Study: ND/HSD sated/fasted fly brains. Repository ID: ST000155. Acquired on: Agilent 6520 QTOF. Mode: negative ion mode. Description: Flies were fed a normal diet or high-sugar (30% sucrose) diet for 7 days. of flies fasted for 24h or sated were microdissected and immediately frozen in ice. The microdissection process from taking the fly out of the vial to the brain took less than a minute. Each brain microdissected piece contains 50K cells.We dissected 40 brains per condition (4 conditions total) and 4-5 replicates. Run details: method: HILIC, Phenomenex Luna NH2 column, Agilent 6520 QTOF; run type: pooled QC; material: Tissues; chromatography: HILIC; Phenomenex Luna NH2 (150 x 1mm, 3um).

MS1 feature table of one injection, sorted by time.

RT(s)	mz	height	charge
1271	257.925	7.5e2	-
1271	318.889	7.3e2	-
1272	287.910	2.5e3	-
1273	365.889	1.5e3	-
1273	289.908	1.2e3	-
1273	552.812	6.9e2	-
1274	968.004	9.9e2	-
1275	956.972	8.0e2	-
1276	414.868	1.1e3	-
1276	354.853	1.1e3	-
1276	535.806	7.1e2	-
1279	431.832	7.6e2	-
1281	135.030	2.8e3	-
1284	268.941	8.9e2	-
1284	413.821	7.4e2	-
1286	217.082	1.5e3	-
1287	432.834	6.9e2	-
1288	209.933	1.2e3	-
1288	1034.991	1.1e3	-
1288	346.874	7.0e2	-
1289	283.264	7.9e2	-
1290	277.086	7.9e2	-
1295	294.952	1.2e3	-
1295	475.965	8.9e2	-
1295	399.987	8.2e2	-
1296	168.028	1.2e3	-
1296	253.929	7.7e2	-
1297	184.001	1.3e3	-
1297	663.102	1.2e3	-
1297	541.057	1.1e3	-
1297	457.956	7.2e2	-
1300	143.107	7.1e2	-
1300	346.019	7.1e2	-
1301	193.056	8.2e2	-
1301	372.932	7.8e2	-
1302	258.038	1.9e3	-
1302	258.986	1.7e3	-
1302	255.231	1.2e3	-
1302	268.945	9.9e2	-
1304	184.000	7.8e2	-
1305	208.069	7.0e2	-
1307	303.911	9.9e2	-
1308	285.100	1.1e3	-
1309	115.004	2.0e3	-
1309	343.950	7.7e2	-
1310	461.948	1.6e3	-
1310	280.941	8.9e2	-
1311	578.816	7.1e2	1
1311	71.015	7.0e2	-
1312	244.972	1.6e3	-
1312	560.139	1.2e3	-
1312	247.040	1.1e3	-
1312	114.020	1.1e3	-
1312	88.041	1.1e3	-
1312	398.859	1.0e3	-
1312	440.883	7.2e2	-
1313	337.898	2.4e3	-
1313	338.896	1.8e3	-
1313	1034.986	1.2e3	-
1313	257.926	1.0e3	-
1315	353.855	9.9e2	-
1317	335.901	2.5e3	-
1317	255.231	1.1e3	-
1318	366.883	1.4e3	-
1318	358.916	7.3e2	-
1319	691.975	9.3e2	-
1319	171.138	8.7e2	-
1319	303.908	7.4e2	-
1319	156.987	7.4e2	-
1320	314.918	7.3e2	-
1321	365.892	9.7e2	-
1321	165.038	7.0e2	-
1322	485.308	1.2e3	-
1322	269.943	9.0e2	-
1323	450.321	9.2e2	-
1324	244.973	9.1e2	-
1324	235.921	7.4e2	-
1324	968.002	7.0e2	-
1325	195.049	1.1e3	-
1326	193.052	9.6e2	-
1326	247.043	8.1e2	-
1327	196.902	2.0e3	-
1327	187.988	1.3e3	-
1327	398.862	1.3e3	-
1327	209.934	1.0e3	-
1327	303.912	8.5e2	-
1328	214.913	2.7e3	-
1330	366.884	2.5e3	-
1330	414.873	1.4e3	1
1330	285.098	1.1e3	-
1331	353.857	1.3e3	-
1331	363.821	7.7e2	-
1331	461.266	7.2e2	-
1332	255.233	1.3e3	-
1333	475.841	1.5e3	-
1333	432.831	8.6e2	-
1333	295.888	8.2e2	-
1333	161.842	8.1e2	-
1334	313.902	7.1e2	-
1335	159.846	1.0e3	-
1336	268.944	1.3e3	-
1336	157.122	1.2e3	-
1336	257.922	7.1e2	-
1337	413.823	8.3e2	-
1337	325.018	7.4e2	-
1338	397.864	1.5e3	-
1338	208.068	7.3e2	-
1338	536.806	7.2e2	-
1339	207.068	2.5e3	-
1339	442.866	1.5e3	-
1339	550.767	1.0e3	-
1339	312.986	9.0e2	-
1340	395.867	1.4e3	-
1340	444.862	1.0e3	-
1341	365.889	1.4e3	-
1341	445.052	1.1e3	-
1341	243.895	7.2e2	-
1342	594.775	7.6e2	-
1343	372.865	1.8e3	-
1343	346.877	1.2e3	-
1343	193.053	9.9e2	-
1343	535.809	9.2e2	-
1343	312.983	7.9e2	-
1344	321.867	1.8e3	-
1344	187.986	1.4e3	-
1344	485.309	1.3e3	-
1345	233.061	9.6e2	-
1345	268.899	7.5e2	-
1346	290.906	1.0e3	-
1346	473.844	9.7e2	-
1346	295.887	8.0e2	-
1347	476.840	1.3e3	-
1348	311.901	2.9e3	-
1348	287.910	2.3e3	-
1348	193.049	8.6e2	-
1349	456.831	1.3e3	1
1349	235.922	1.0e3	-
1349	535.803	8.6e2	-
1349	552.811	7.1e2	-
1350	414.872	1.3e3	-
1350	968.007	8.2e2	-
1351	366.885	2.8e3	-
1351	313.901	8.8e2	-
1352	431.832	8.0e2	-
1352	257.922	6.9e2	-
1353	534.807	2.1e3	-
1354	490.801	1.5e3	-
1354	303.910	1.1e3	-
1354	268.946	1.0e3	-
1355	275.879	8.8e2	-
1356	209.932	1.1e3	-
1356	485.299	1.1e3	-
1356	413.825	7.9e2	-
1356	330.906	7.5e2	-
1358	363.824	7.4e2	-
1360	414.867	1.4e3	-
1363	261.854	1.1e3	-
1363	243.900	1.0e3	-
1364	283.262	8.1e2	-
1365	183.885	9.1e2	-
1366	313.906	1.1e3	-
1367	165.838	8.1e2	-
1369	311.912	1.2e3	-
1369	261.057	8.3e2	-
1369	263.050	7.9e2	-
1371	379.908	7.4e2	-
1372	198.953	7.9e2	-
1373	331.918	2.4e3	-
1373	313.909	1.5e3	-
1374	418.224	7.7e2	-
1375	462.269	1.8e3	-
1375	487.284	1.6e3	-
1375	249.038	1.6e3	-
1375	464.268	7.6e2	-
1376	380.905	1.7e3	-
1376	489.279	9.5e2	-
1376	375.171	7.2e2	-
1378	365.034	7.2e2	-
1379	313.906	1.1e3	-
1379	434.893	9.7e2	-
1379	198.957	7.3e2	-
1382	347.135	2.3e3	-
1382	261.058	1.3e3	-
1383	329.922	2.1e3	-
1384	463.265	2.7e3	-
1384	210.932	1.8e3	-
1384	311.909	1.1e3	-
1385	504.308	1.4e3	-
1385	165.838	9.4e2	-
1386	260.919	2.0e3	-
1387	276.931	2.6e3	-
1387	418.221	7.1e2	-
1388	379.912	8.8e2	-
1388	464.265	8.0e2	-
1389	160.841	2.3e3	-
1389	197.807	1.5e3	-
1389	199.804	9.0e2	-
1389	183.888	8.0e2	-
1390	957.969	2.7e3	-
1390	306.076	2.1e3	-
